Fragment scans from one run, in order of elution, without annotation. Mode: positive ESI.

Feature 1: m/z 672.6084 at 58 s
MZ;abundance
143.0127;964
158.9957;594
170.0299;1334
173.0271;1261
182.0330;720
182.2054;833
183.0291;773
191.0367;4287
200.0429;2047
202.0398;773
213.0012;634
227.0503;674
242.0551;1447
242.0821;687
261.0267;2979
263.0586;951
272.0674;4880
279.0350;1783
281.0653;627
282.0808;1248
301.0240;601
301.9710;674
309.0016;707
321.0435;2939
344.0888;1268
353.0946;3997
362.0965;10000
363.0986;1123
390.9966;674
460.0039;621
465.0634;648
483.1055;1229
485.9712;608
506.9384;773
532.9777;594
622.0384;608

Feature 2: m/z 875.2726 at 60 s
MZ;abundance
263.0661;504
281.0671;412
329.0295;603
348.0534;397
353.0952;756
362.0964;10000
363.0916;1085
363.1270;367
364.0946;378
365.1039;1165
376.9428;336
404.0795;344
405.4964;489
411.9741;397
419.4014;397
423.0057;305
451.0883;344
483.1188;424
486.1265;367
498.9819;359
501.0156;374
529.1440;389
533.1576;710
533.6543;894
535.1489;344
622.0447;313
630.3759;378
645.9534;370
648.5052;359
655.5718;393
660.0821;527
666.0146;313

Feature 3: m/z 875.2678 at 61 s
MZ;abundance
204.0880;640
261.0311;795
344.0856;584
353.0935;633
362.0962;10000
365.1060;2842
387.0897;591
400.0416;963
489.7163;689
492.4597;562
501.5530;541
515.9612;753
532.9572;633
533.1480;844
533.6646;759
548.9603;541
566.0233;668
581.4868;710
616.0167;640
636.0079;710
664.0834;696

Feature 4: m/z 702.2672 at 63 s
MZ;abundance
97.0291;445
127.0407;515
145.0503;464
163.0591;4043
164.0642;664
182.0324;488
272.0664;1090
281.0689;898
302.0744;357
315.9664;372
321.0487;442
325.1135;1163
343.1138;399
344.0857;1040
344.1277;345
345.1235;338
353.0913;1221
362.0954;10000
364.0953;530
365.1032;1854
409.0650;323
422.4635;411
427.9919;415
433.1411;307
445.4969;445
459.0925;388
476.9803;365
477.0164;338
486.5105;345
496.5451;349
515.9638;388
542.0226;319
644.0110;511
645.0201;634

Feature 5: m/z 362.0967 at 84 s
MZ;abundance
98.9753;4324
105.0334;3049
109.0975;3591
115.0481;3977
144.9842;3706
152.9968;4441
158.9993;4673
161.9718;4788
163.9877;4980
165.0116;4402
171.9997;3088
179.0049;3591
182.0277;6758
187.0067;3552
189.0046;4634
191.0346;4673
200.0003;4248
203.0559;5791
204.0137;3977
210.9139;4016
219.0213;3167
219.0584;3167
229.9229;4016
231.0152;10000
243.0151;3049
255.1354;3049
261.0266;7568
270.9224;3049
276.1589;2974
279.0426;5483
289.9474;3127

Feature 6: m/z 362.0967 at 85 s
MZ;abundance
85.0295;5083
113.0112;5522
119.0160;7461
127.1071;4861
131.0168;6079
132.9601;6245
152.9557;4419
157.0009;6465
159.0001;7515
165.0165;7622
169.0153;5581
173.0262;6299
177.0099;6963
179.0226;6187
184.0314;6904
191.0393;10000
200.0457;5469
201.0120;4365
207.0158;4419
221.0184;4419
260.9302;4253
261.0280;9282
279.0391;7568
282.9796;4585
321.0422;4641
333.0520;4807

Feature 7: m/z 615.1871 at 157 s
MZ;abundance
146.0646;356
192.1238;426
204.0487;396
220.9430;352
301.0748;2791
314.9140;396
321.0436;365
328.9355;348
331.9376;556
331.9774;495
337.1052;10000
338.1069;2825
339.1323;443
362.0714;435
368.9990;526
371.1572;382
377.0472;513
437.9213;443
442.8924;382
447.1151;522
467.8189;387
471.9495;417
528.5897;378
557.9558;348
565.1683;387

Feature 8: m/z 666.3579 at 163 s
MZ;abundance
110.0759;1610
183.1528;2391
205.1175;565
207.0882;5479
211.1459;743
217.0717;553
218.0768;879
224.1127;1383
235.0820;2981
236.0824;682
252.1079;10000
253.1073;2238
254.1151;522
262.9815;510
307.1786;725
308.1658;861
319.1448;688
325.1883;1149
349.1638;701
369.9866;522
389.9248;645
393.1848;627
405.1315;590
411.4410;559
415.2510;2163
416.2567;861
462.2356;504
475.5709;737
484.5845;639
494.2565;651
498.0424;559
514.9406;535
531.2720;535
531.2993;615
622.0416;2323
666.3525;8223

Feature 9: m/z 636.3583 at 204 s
MZ;abundance
110.0721;5854
169.1321;1482
180.1109;2671
181.0985;2059
183.1500;4409
205.1171;3506
208.1061;4941
209.0954;6260
212.1502;1813
252.1101;3030
294.1813;3193
295.1815;1708
322.1741;3364
325.1866;2100
334.1890;1562
363.2062;2954
365.2097;1903
379.1679;2932
392.2321;2235
393.2125;3918
415.2570;2275
420.2308;10000
420.7320;5269
421.2293;2195
448.2328;4775
468.7559;3059
511.3001;1532
519.2637;1577
559.8010;1477
560.3518;2225
561.3572;1663
588.3408;3706
589.3481;1547
627.3513;2456
627.8551;2487
632.3520;1567

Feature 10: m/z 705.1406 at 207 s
MZ;abundance
102.0555;587
115.0836;618
167.0835;1022
167.1559;1006
183.1511;598
195.0746;710
220.1083;705
229.1541;10000
231.1560;664
282.1845;623
417.2848;598
428.7292;751
521.2368;608
536.3141;577
543.4412;638
568.6725;587
571.3239;572
591.8054;613
611.3751;577
625.8831;592
644.0105;1578
647.8106;613
656.1547;572
657.3212;735
684.3428;934

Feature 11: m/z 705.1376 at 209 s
MZ;abundance
85.0277;689
157.1107;980
181.1118;598
183.1132;605
183.1427;1288
215.1236;611
227.1075;901
229.1546;10000
230.1576;1886
231.1634;611
291.0402;587
339.2498;598
424.9724;737
445.1466;647
504.0592;593
522.1516;810
553.8625;695
578.6879;834
582.3373;641
583.5334;671
588.0072;840
618.3619;659
634.8948;665
644.0068;2502
672.3689;659
673.4468;598
683.0611;1070
683.3870;593

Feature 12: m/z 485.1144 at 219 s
MZ;abundance
92.0512;876
95.0258;641
124.0968;958
157.0112;634
167.0223;614
186.0401;620
187.0927;580
197.0137;648
204.0442;1902
207.0287;10000
208.0331;1456
209.9723;755
213.0027;735
214.1132;1011
217.9119;654
221.9198;627
222.0546;614
223.0677;1045
236.9744;600
243.0896;614
247.0880;620
270.2078;600
280.0662;620
296.9307;917
298.0708;2595
304.0999;566
314.0627;1315
330.0604;856
351.4080;593
355.9599;823
362.0361;641
380.0424;1395
383.9849;587
384.9862;681
394.9492;560
435.6988;648

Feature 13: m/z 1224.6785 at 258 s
MZ;abundance
155.0799;1032
183.1504;1659
185.1295;1058
197.1274;1547
200.1010;3347
252.1057;1296
295.1768;2130
298.1761;1071
313.1882;10000
314.1865;2026
355.2328;1088
381.2490;1240
398.2764;1175
409.2393;4368
415.2525;2722
426.2727;4255
427.2767;1663
522.3281;2651
539.3505;2100
540.3600;1011
653.3995;1572
666.3801;1171
764.4343;1110
765.4250;1041
784.9475;1663
862.4795;3430
863.4678;1080
933.5414;1144
1052.0707;1353
1052.5916;1642
1143.6509;3284
1144.6532;2566
1155.1194;1119
1212.1396;2008
1219.6805;1409
1224.6838;8481

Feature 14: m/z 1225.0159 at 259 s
MZ;abundance
172.1066;1772
200.1026;3130
201.1045;1235
227.1764;1210
252.1080;1539
285.1895;1488
295.1760;1261
299.1814;1216
313.1824;10000
314.1899;2445
381.2480;2122
408.2530;1708
409.2460;3125
426.2678;6650
427.2690;3416
485.2238;1384
511.3725;1475
539.3464;1404
572.3295;1359
577.3048;1488
598.3173;1663
666.3560;1248
784.9409;2025
862.4870;4062
863.4847;1914
866.9944;1702
933.5068;1533
971.0479;2063
1043.5815;1313
1052.5602;1216
1053.0867;1488
1143.6733;3428
1144.6484;2891
1154.6195;1235
1212.6414;1345
1225.0144;7549

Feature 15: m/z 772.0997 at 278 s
MZ;abundance
110.0695;759
115.0896;573
120.0827;1613
198.1276;311
211.1461;1018
217.0974;335
223.1588;411
226.1197;3958
227.1220;1036
229.1558;10000
230.1592;958
235.1108;754
244.0970;319
251.1482;343
311.2007;395
339.1982;801
357.1768;351
364.2398;455
365.1868;730
409.2253;319
447.2429;377
478.2834;492
488.2103;615
512.2817;359
527.3324;367
570.6503;322
599.3619;461
600.3719;319
601.3050;1212
668.4128;382
684.3901;406
684.7388;738
685.0705;1021
685.6611;319
750.9135;359
751.3950;492

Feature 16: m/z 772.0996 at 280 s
MZ;abundance
110.0722;745
115.0848;815
120.0803;1437
141.1678;415
183.1503;1453
219.1128;412
226.1182;4043
226.1561;707
227.1177;755
229.1215;707
229.1542;10000
230.1588;482
231.1599;406
235.1097;590
242.1796;628
251.1536;552
263.1028;891
339.2090;717
341.1533;536
376.2035;415
439.2869;399
447.7571;663
461.2927;663
488.2240;504
554.8239;403
555.3123;888
601.2961;1494
602.2934;660
669.4030;488
682.3920;406
684.4003;803
685.0724;450
699.3645;508
736.4252;479
750.4178;783
751.4022;415

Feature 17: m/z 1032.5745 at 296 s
MZ;abundance
101.0703;2020
129.0651;1315
169.1352;1984
171.1485;1840
183.1488;3823
197.1306;911
198.1241;2703
199.1090;1477
199.1447;2903
211.1443;1556
212.1075;1292
226.1198;10000
227.1247;1788
239.1163;938
251.1536;1082
252.1067;1333
309.1557;1189
323.1717;1932
327.1671;2739
339.1581;984
365.2037;1366
436.2545;2786
440.2552;1644
448.2339;1096
452.2832;1189
453.2458;1022
458.2616;4287
459.2694;1510
470.2467;1346
508.3437;1277
511.2984;1022
624.3782;952
697.3681;961
721.4124;924
893.5097;920
946.5278;1027

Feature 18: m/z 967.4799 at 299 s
MZ;abundance
101.0724;1534
115.0850;1582
129.1019;1464
159.0918;1727
169.1337;1989
171.1493;2703
183.1488;4297
197.1268;1555
198.1236;2220
199.1438;6167
211.1444;4707
212.1451;1580
226.1193;10000
227.1079;1932
233.1307;1022
243.1443;1052
260.1035;1130
282.1832;1114
296.1982;1111
312.2293;1063
323.1691;2932
327.1661;1173
354.1769;3489
408.2586;1227
409.2820;1039
415.2562;1273
436.2553;2115
470.2388;1271
507.2170;1558
511.2979;1340
565.3076;1144
598.3023;1187
624.3669;1926
648.4440;1271
812.4350;1418
946.5318;1238

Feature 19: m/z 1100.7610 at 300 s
MZ;abundance
110.0708;1181
115.0874;1711
129.1018;1164
169.1323;3445
171.1481;3372
183.1493;2708
197.1274;1334
198.1237;2722
199.1441;6621
200.1434;1388
211.1417;4978
212.1431;1129
226.1188;10000
226.1514;1526
227.1055;1423
257.1249;1008
294.1823;1106
309.1554;1246
310.2106;1044
312.2251;1985
323.1685;2261
327.1651;1066
354.1775;1764
408.2559;1011
409.2781;1046
436.2553;3013
470.2416;1192
473.7682;1428
507.2256;1294
511.2850;2061
598.3079;1068
624.3691;2222
697.3644;1130
762.4072;1110
862.4770;1406
1059.6302;1153

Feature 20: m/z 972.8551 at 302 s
MZ;abundance
86.0956;1030
110.0750;1538
115.0890;1024
183.1493;2837
197.1274;2109
198.1256;1874
199.1446;1761
200.1423;1009
211.1439;4814
212.1019;1033
226.1175;10000
227.1275;1003
235.1113;1400
309.1533;1119
323.1732;2573
324.1790;1070
327.1653;1342
339.2003;2598
354.1777;2461
356.1903;957
388.1597;1418
420.2284;902
426.2305;951
436.2519;1758
453.2484;1378
470.2392;1036
487.2639;1256
511.2861;1076
553.3121;899
598.3056;1945
624.3688;1865
625.6677;930
663.4248;1177
698.3823;902
721.4216;899
922.4825;1009

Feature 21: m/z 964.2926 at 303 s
MZ;abundance
84.0465;1033
110.0728;1641
169.1345;2825
171.1488;2343
183.1492;4800
197.1281;2196
198.1224;1310
199.1442;3596
211.1440;3191
212.1438;1719
226.1194;10000
226.1548;1678
227.1166;1251
257.1237;1141
261.1196;1096
280.1654;1289
309.1555;1437
312.2286;1859
323.1663;1840
325.1880;1005
327.1665;1647
339.2054;1124
354.1766;1208
396.2216;1407
409.2790;1174
422.2456;1219
436.2521;1819
440.2475;1058
453.2388;1367
470.2466;1703
507.2227;1384
598.3008;1183
624.3777;1138
697.3629;1550
862.4735;1230
946.5333;1499

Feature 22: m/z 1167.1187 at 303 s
MZ;abundance
169.1342;1337
181.1003;1617
183.1491;2896
198.1243;2410
211.1411;4238
226.1167;10000
226.1545;1332
227.1187;1654
240.0952;1708
257.1254;1881
309.1598;1665
323.1702;2673
327.1641;2522
339.2001;1384
354.1801;1844
365.2029;1522
388.1602;1411
436.2532;4434
437.2548;1754
453.2474;2468
511.2826;2827
570.3337;1470
572.3284;1749
598.2996;1971
606.3584;1348
624.3618;1348
662.4177;1348
697.3685;2078
863.4850;1776
906.4913;1740
947.5341;1935
952.9408;1511
1059.6177;2605
1060.6188;1464
1133.6146;1438
1144.6516;2441

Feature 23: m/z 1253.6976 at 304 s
MZ;abundance
183.1484;1805
198.1223;1718
226.1185;10000
242.1436;1698
257.1246;1761
309.1539;1956
323.1695;2786
327.1601;2869
339.2027;3906
388.1594;1704
409.2599;1497
426.2365;1616
436.2590;4792
437.2591;1710
448.2283;1490
452.2896;1830
470.2601;1622
511.2873;3540
533.3098;2025
598.3103;3025
599.2983;2025
601.2915;2886
624.3698;3523
625.3714;2075
691.3729;1465
697.3714;3420
728.4082;1774
862.4839;1522
946.5236;1943
1043.0789;1547
1045.5623;1541
1045.6102;1472
1059.6267;3208
1060.6241;2722
1143.6466;3516
1144.6504;2043

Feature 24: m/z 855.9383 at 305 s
MZ;abundance
115.0879;1877
159.0932;1431
169.1337;1877
183.1488;5879
184.1519;1326
197.1303;2932
198.1233;3152
211.1440;3916
212.1430;1479
217.1326;2932
226.1187;10000
226.1550;2206
227.1185;2355
227.1734;1366
298.1716;1519
309.1552;1479
323.1674;2668
324.1758;1422
324.2285;1375
328.1680;1326
339.1956;1545
354.1754;2937
355.1755;2561
426.2329;1974
436.2554;1943
444.2381;2717
466.2497;1615
507.2184;1820
533.3187;1772
583.8367;1598
604.3372;1938
624.3741;1580
640.3738;1987
663.4304;1654
729.3988;1610
753.4467;2030

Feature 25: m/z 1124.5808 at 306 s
MZ;abundance
110.0715;1454
115.0884;1619
169.1329;1932
183.1477;2754
197.1321;1305
198.1240;4014
199.1432;2527
211.1445;4285
212.1430;1366
226.1192;10000
227.1207;1906
245.1304;1366
268.1638;1366
282.1805;2593
309.1543;1366
323.1725;3503
325.1789;1432
339.2045;2478
340.1599;1636
342.1800;1949
354.1708;1982
436.2549;2092
437.2562;1509
452.2130;1294
453.2504;3188
470.2406;1300
511.2817;1415
533.3016;1377
598.3189;1619
606.3591;1289
624.3608;2109
663.4069;1300
727.9435;1283
770.4243;1917
862.4767;2015
1059.6310;1311

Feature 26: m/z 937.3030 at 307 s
MZ;abundance
84.0456;1658
101.0705;1354
115.0870;1755
169.1327;3411
183.1479;4194
198.1244;2688
211.1423;4065
226.1185;10000
226.1524;2350
227.1189;1775
233.1343;1368
242.1514;1354
260.1041;1661
286.1413;1267
309.1577;1440
323.1758;2440
327.1676;1932
354.1729;3928
436.2528;2440
453.2408;2008
474.2719;1237
507.2289;1207
511.2864;2305
527.3156;1613
528.3210;1199
537.3049;1564
566.3223;1207
578.3268;1256
598.2983;1368
624.3716;2188
625.3710;1560
640.4016;1376
663.3860;1564
697.3702;1744
698.3721;1508
862.4884;1372

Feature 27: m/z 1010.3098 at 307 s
MZ;abundance
110.0740;1970
136.0741;1277
169.1315;1423
183.1477;6206
197.1246;1326
198.1231;2286
211.1436;4299
212.1420;2974
226.1188;10000
227.1213;1760
257.1242;1487
261.1257;1354
282.1759;1802
323.1652;2272
324.2299;1802
339.2028;1697
354.1809;1914
396.2205;1451
399.2309;1290
422.2407;1360
436.2581;2272
453.2525;2686
470.2419;1305
509.3047;1423
511.2839;1339
523.3170;1354
533.3146;1466
566.3206;1395
606.3492;1416
608.3820;1592
625.3690;1270
717.3857;1613
729.4235;1886
875.5025;1360
889.5232;1592
946.5320;2111

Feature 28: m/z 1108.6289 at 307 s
MZ;abundance
101.0706;1078
129.1012;2766
183.1487;3828
198.1256;1938
211.1455;4568
212.1446;1065
226.1180;10000
226.1550;1216
227.1231;1078
242.1881;1257
260.1076;1096
286.1375;1116
309.1514;1190
323.1711;2637
327.1670;1931
339.2010;1385
354.1849;1544
355.1833;1102
399.2197;1116
436.2530;3665
438.2531;1099
453.2525;1772
470.2460;1736
507.2219;1143
511.2883;2976
534.3101;1196
598.3044;2430
624.3712;2292
640.4031;1136
697.3707;1736
698.3779;1671
729.3975;1129
862.4747;1571
863.4836;1163
1059.6167;1608
1060.6050;1550

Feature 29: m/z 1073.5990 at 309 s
MZ;abundance
101.0725;1636
183.1504;5469
211.1430;6025
212.1409;1797
226.1174;10000
226.1560;2098
243.1510;1283
257.1227;1379
286.1382;1208
309.1591;2482
316.2009;1368
323.1684;3574
327.1710;1821
339.1990;2023
354.1727;1978
408.2570;2098
410.2317;1183
436.2554;5737
440.2521;1172
453.2457;1313
470.2358;1948
507.2256;2034
511.2815;3628
519.2765;1364
553.3278;1434
598.3042;2532
624.3688;2561
625.3797;1500
640.8835;1761
641.3878;1666
663.4102;1198
721.4251;1313
729.4069;2134
753.4584;1323
862.4768;1494
1059.6285;1399

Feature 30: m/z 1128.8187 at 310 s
MZ;abundance
101.0731;1570
129.1003;1307
169.1331;1559
183.1483;5591
211.1431;2585
226.1180;10000
227.1218;3259
280.1621;1615
282.1817;1935
324.1768;1357
325.2275;1267
327.1673;2367
339.2103;1351
354.1769;3762
367.2303;1654
396.2437;1755
422.2411;1615
436.2523;2974
440.2504;1251
452.2834;2081
453.2489;2400
466.2542;1694
470.2388;1407
494.2778;1615
511.2856;2177
512.2869;1251
552.3156;1251
598.2964;1520
606.3649;1256
624.3634;1604
697.3740;2025
698.3693;1368
729.3879;1442
785.4432;1407
862.4859;1565
1061.6357;1251

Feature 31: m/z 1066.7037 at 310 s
MZ;abundance
84.0462;1388
84.0793;1156
110.0744;1698
120.0793;1178
169.1311;3025
183.1477;3064
198.1293;2223
203.1205;1338
211.1418;3413
212.1055;1433
215.1378;1438
226.1165;10000
226.1558;1681
227.1198;1593
230.1148;1245
252.1130;1709
280.1641;1576
323.1759;1919
324.1711;1300
327.1646;2074
339.2043;1294
354.1808;2395
397.2259;1145
408.2691;1405
436.2500;2113
452.2843;1377
511.2860;2417
533.3083;1256
534.3640;1460
598.3014;1549
624.3684;2732
697.3801;1632
729.4172;1178
873.5385;1399
905.4841;1212
946.5368;1499

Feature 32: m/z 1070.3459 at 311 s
MZ;abundance
101.0710;2147
110.0710;1407
183.1488;6104
197.1243;1395
198.1230;1844
211.1429;7173
212.1454;1873
217.1373;1245
226.1181;10000
227.1001;1205
227.1269;1373
268.1644;1233
282.1795;1267
298.1785;1777
305.1615;2080
323.1786;1194
327.1654;1654
339.2044;1990
354.1710;2080
422.2479;1199
436.2496;2920
453.2425;2534
453.2751;1687
454.2453;1177
493.2764;1306
511.2809;2568
598.2995;1873
624.3701;3357
625.3713;1373
640.3575;1211
666.3561;1362
697.3710;2438
721.4282;1267
784.9803;1754
863.4911;1188
1059.6367;1726

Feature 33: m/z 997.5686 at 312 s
MZ;abundance
169.1344;2128
183.1483;5327
184.1540;1500
197.1258;2505
198.1261;1366
200.1360;1296
205.1225;1324
211.1395;2935
226.1186;10000
226.1540;2257
227.1261;2169
268.1290;3853
298.1771;1288
323.1691;2571
325.2232;1320
327.1629;1462
339.2015;2340
354.1765;3877
355.1822;1610
371.2296;1851
381.2124;3162
399.2191;1301
436.2539;1906
448.2311;1592
453.2479;1565
466.2627;1292
511.2819;1421
598.2984;2257
624.3773;2437
625.3711;1758
697.3710;2583
845.4303;1550
862.4832;1389
863.4654;1407
887.4757;1320
905.4445;1292

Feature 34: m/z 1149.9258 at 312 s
MZ;abundance
155.1171;2717
169.1334;2008
183.1490;6548
197.1290;2561
198.1239;2147
203.1228;4834
211.1436;4961
226.1193;10000
226.1513;2297
231.1141;2074
242.1486;2063
242.1836;2002
309.1569;1738
323.1677;3115
339.2057;2603
354.1761;2020
388.1607;2039
426.2319;2177
436.2518;7378
438.3022;2104
452.2923;2069
470.2413;2405
473.7678;1924
507.2289;3855
511.2839;3567
552.3082;2153
598.3011;2524
624.3758;3938
625.3764;2104
697.3725;1798
707.4044;2111
862.4803;2063
889.5126;2249
947.5472;1714
1143.6650;1996
1144.6625;2242

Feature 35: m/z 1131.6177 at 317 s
MZ;abundance
101.0719;1769
169.0985;887
169.1368;1283
183.1537;881
211.1418;2537
212.1473;1209
226.1185;10000
233.1300;955
268.1606;1814
323.1806;1752
327.1737;1802
339.1983;1254
344.2036;1107
372.1588;1102
408.2596;1028
410.2265;1350
425.2446;904
426.2330;1130
436.2614;1175
440.2533;932
448.2501;904
453.2520;1283
485.2373;1147
549.3367;1057
572.8166;1429
598.3029;1260
606.3683;1057
648.3615;904
687.8945;898
697.3627;1152
832.4896;898
862.4763;916
947.5369;955
1018.0948;955
1043.5931;893
1059.6230;1152

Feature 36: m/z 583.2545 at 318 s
MZ;abundance
133.0226;478
181.9512;692
188.9874;433
209.1125;438
213.0996;468
228.9065;508
253.1279;552
269.1571;751
270.9644;562
276.0339;632
293.9136;443
297.1230;10000
298.1207;1538
299.1396;1708
300.1478;1299
301.1166;493
330.1563;488
331.9574;448
339.2104;408
339.3941;543
344.1624;398
349.1603;413
373.8015;503
388.1444;513
403.1842;403
416.1861;438
435.4910;418
445.0316;483
450.1978;558
463.0567;438
465.0638;458
469.9161;423
523.2354;746
575.6475;463
580.4147;906
583.2492;5444

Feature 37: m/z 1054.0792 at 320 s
MZ;abundance
101.0722;1660
155.1189;1088
169.0936;1037
169.1320;958
183.1496;4324
197.1264;1287
198.1228;2673
199.1399;1054
205.1210;1065
211.1415;2181
212.1424;1490
226.1175;10000
227.1225;1903
242.1465;1382
260.1037;975
261.1204;946
268.1629;1382
323.1737;2203
340.1632;1484
340.1850;1156
365.2191;1139
420.2371;1150
426.2372;986
436.2539;1570
437.2783;1031
443.2399;1031
448.2312;923
453.2519;1252
481.3092;1343
552.2990;929
553.3223;1105
616.3459;941
624.3706;1802
776.4534;1025
890.0352;1150
912.5094;2023

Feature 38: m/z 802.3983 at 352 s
MZ;abundance
152.0690;552
220.0367;3689
250.0445;673
251.0531;359
337.2728;10000
338.2745;2415
339.2806;414
430.1113;306
448.1196;312
466.1310;795
556.3057;1069

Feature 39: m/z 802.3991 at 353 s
MZ;abundance
184.0769;580
188.0929;376
220.0365;2556
221.0418;319
268.0567;606
286.0668;471
337.2738;10000
338.2789;1971
437.1858;393
556.3019;439
622.3347;454

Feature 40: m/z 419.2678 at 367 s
MZ;abundance
211.1028;531
229.1125;1008
247.1214;5103
248.1266;858
265.1318;10000
266.1347;1041
267.1242;304
283.1437;1166
419.2686;379

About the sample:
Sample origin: Homo sapiens
Acquired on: maXis
Method: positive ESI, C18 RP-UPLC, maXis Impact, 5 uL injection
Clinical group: healthy
Material: breast milk
Extract: methanol-water (4:1)
